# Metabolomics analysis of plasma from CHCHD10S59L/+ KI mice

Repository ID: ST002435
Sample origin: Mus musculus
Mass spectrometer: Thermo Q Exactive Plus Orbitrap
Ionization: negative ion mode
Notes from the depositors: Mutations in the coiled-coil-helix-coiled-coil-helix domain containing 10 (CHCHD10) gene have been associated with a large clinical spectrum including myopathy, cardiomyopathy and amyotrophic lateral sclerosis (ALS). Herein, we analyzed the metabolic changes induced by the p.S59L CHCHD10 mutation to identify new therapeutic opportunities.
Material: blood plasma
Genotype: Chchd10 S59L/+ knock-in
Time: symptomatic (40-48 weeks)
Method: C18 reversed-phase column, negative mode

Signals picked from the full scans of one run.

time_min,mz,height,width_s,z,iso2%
0.88,309.032,6.4e5,2,-,-
0.88,527.059,5.4e5,2,-,-
0.88,574.085,5.3e5,3,1,-
0.88,425.081,5.3e5,2,-,-
0.88,432.993,4.1e5,3,-,-
0.88,175.047,4.0e5,3,-,-
0.88,289.988,3.0e5,2,-,-
0.88,203.017,2.6e5,2,-,-
0.88,486.032,1.8e5,2,-,-
0.88,535.152,1.7e5,3,-,-
0.88,523.090,1.6e5,2,-,-
0.88,320.979,1.6e5,1,-,-
0.89,459.046,1.0e6,3,1,-
0.89,303.024,9.5e5,2,-,-
0.89,424.032,6.2e5,4,-,-
0.89,477.147,4.0e5,2,-,-
0.89,271.948,3.3e5,2,-,-
0.89,230.947,3.2e5,3,-,-
0.89,415.110,3.0e5,2,-,-
0.89,185.056,2.9e5,2,-,-
0.89,433.120,2.3e5,2,-,-
0.89,233.955,2.3e5,3,-,-
0.89,189.965,2.2e5,2,-,-
0.89,539.064,2.2e5,2,-,-
0.89,186.957,2.1e5,3,-,-
0.89,215.982,1.9e5,2,-,-
0.89,162.040,1.8e5,4,-,-
0.89,141.066,1.7e5,2,-,-
0.89,140.980,1.7e5,2,-,-
0.89,407.940,1.6e5,2,-,-
0.89,336.016,1.5e5,2,-,-
0.89,287.923,2.7e5,3,-,-
0.89,267.073,2.6e5,6,-,-
0.89,143.045,2.2e5,2,-,-
0.89,220.082,1.9e5,3,-,-
0.90,255.072,6.0e5,5,-,-
0.90,289.945,5.4e5,2,-,-
0.90,353.157,3.9e5,1,-,-
0.90,273.972,3.8e5,2,-,-
0.90,447.136,3.0e5,2,-,-
